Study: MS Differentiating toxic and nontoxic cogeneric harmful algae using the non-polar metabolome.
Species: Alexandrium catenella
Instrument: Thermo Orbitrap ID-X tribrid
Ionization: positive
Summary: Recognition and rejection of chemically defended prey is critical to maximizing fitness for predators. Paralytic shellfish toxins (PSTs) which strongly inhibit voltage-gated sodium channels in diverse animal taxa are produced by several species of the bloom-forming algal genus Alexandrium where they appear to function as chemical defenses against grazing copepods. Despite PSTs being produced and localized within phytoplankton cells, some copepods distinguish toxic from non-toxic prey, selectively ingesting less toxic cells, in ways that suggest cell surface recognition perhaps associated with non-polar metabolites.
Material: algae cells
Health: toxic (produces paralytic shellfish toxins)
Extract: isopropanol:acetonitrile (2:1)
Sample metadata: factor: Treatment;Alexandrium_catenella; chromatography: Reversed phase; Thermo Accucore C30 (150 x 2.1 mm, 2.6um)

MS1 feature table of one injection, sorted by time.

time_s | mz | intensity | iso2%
418 | 931.700 | 2.2e6 | 18
418 | 780.629 | 1.5e6 | 15
418 | 794.687 | 1.4e6 | -
418 | 810.719 | 9.4e5 | -
418 | 768.672 | 8.2e5 | -
418 | 972.707 | 7.5e5 | -
418 | 553.441 | 6.4e5 | -
418 | 796.645 | 6.2e5 | -
418 | 994.786 | 5.0e5 | -
418 | 1029.794 | 4.8e5 | -
418 | 1117.884 | 4.5e5 | -
418 | 981.637 | 4.5e5 | -
418 | 1067.848 | 4.3e5 | -
418 | 988.739 | 3.5e6 | -
418 | 1008.765 | 1.2e6 | -
418 | 899.695 | 1.0e6 | -
418 | 902.736 | 8.8e5 | -
418 | 896.677 | 6.9e5 | -
418 | 984.823 | 4.5e5 | -
418 | 941.764 | 4.3e5 | -
419 | 978.833 | 4.5e6 | 24
419 | 1081.308 | 3.2e6 | 76
419 | 1016.849 | 2.4e6 | 22
419 | 925.711 | 2.4e6 | 13
419 | 840.729 | 1.6e6 | -
419 | 1030.865 | 1.4e6 | -
419 | 948.708 | 1.2e6 | 29
419 | 1313.048 | 1.1e6 | 32
419 | 976.818 | 1.1e6 | -
419 | 1095.324 | 8.5e5 | 49
419 | 1271.001 | 7.3e5 | -
419 | 996.823 | 7.1e5 | -
419 | 1777.334 | 7.0e5 | 73
419 | 1782.289 | 4.7e5 | 69
419 | 862.692 | 4.6e6 | 26
419 | 1218.948 | 3.5e6 | 47
419 | 890.724 | 8.7e5 | -
419 | 1651.288 | 6.7e5 | -
419 | 1083.329 | 5.3e5 | -
419 | 1010.838 | 5.3e5 | -
419 | 876.709 | 4.9e5 | -
419 | 1657.247 | 4.8e5 | -
419 | 951.726 | 4.6e5 | -
419 | 1373.068 | 4.3e5 | -
419 | 963.806 | 4.3e5 | -
420 | 822.661 | 1.0e6 | -
420 | 889.690 | 7.2e5 | -
420 | 930.755 | 6.9e5 | -
420 | 994.844 | 6.0e5 | -
420 | 868.703 | 8.1e5 | -
420 | 964.739 | 7.5e5 | -
420 | 852.729 | 6.5e5 | -
420 | 1573.967 | 6.1e5 | -
420 | 940.760 | 6.0e5 | -
420 | 1002.773 | 5.6e5 | -
421 | 884.734 | 3.3e6 | 20
421 | 796.682 | 2.7e6 | -
421 | 808.703 | 2.6e6 | -
421 | 712.588 | 1.9e6 | -
421 | 872.677 | 1.7e6 | -
421 | 915.705 | 1.5e6 | 27
421 | 952.760 | 1.3e6 | -
421 | 758.630 | 1.2e6 | -
421 | 846.661 | 1.1e6 | 22
421 | 878.745 | 1.0e6 | -
421 | 980.827 | 8.6e5 | 29
421 | 863.616 | 6.3e5 | -
421 | 892.796 | 6.0e5 | -
421 | 978.776 | 5.6e5 | -
421 | 695.561 | 5.4e5 | -
421 | 1428.075 | 4.6e5 | -
421 | 813.658 | 4.2e5 | -
421 | 782.666 | 3.9e6 | 18
421 | 941.663 | 1.8e6 | -
421 | 878.781 | 1.4e6 | -
421 | 928.739 | 1.2e6 | -
421 | 959.731 | 1.1e6 | -
421 | 942.755 | 1.1e6 | -
421 | 904.761 | 1.0e6 | -
421 | 892.703 | 9.6e5 | -
421 | 902.745 | 7.0e5 | -
421 | 929.800 | 6.7e5 | -
421 | 940.739 | 6.4e5 | -
421 | 836.734 | 6.3e5 | -
421 | 928.797 | 5.6e5 | -
421 | 814.713 | 5.0e5 | -
422 | 1006.786 | 4.2e6 | 21
422 | 1020.801 | 2.3e6 | 29
422 | 996.801 | 7.7e5 | -
422 | 832.703 | 7.1e5 | -
422 | 1158.818 | 4.8e5 | -
422 | 985.747 | 4.2e5 | -
423 | 888.699 | 3.3e6 | -
423 | 882.719 | 3.1e6 | -
423 | 1200.959 | 1.2e6 | 36
423 | 871.574 | 9.3e5 | -
423 | 862.750 | 8.1e5 | -
423 | 1024.854 | 7.6e5 | 32
423 | 953.764 | 7.4e5 | -
423 | 1955.413 | 6.8e5 | -
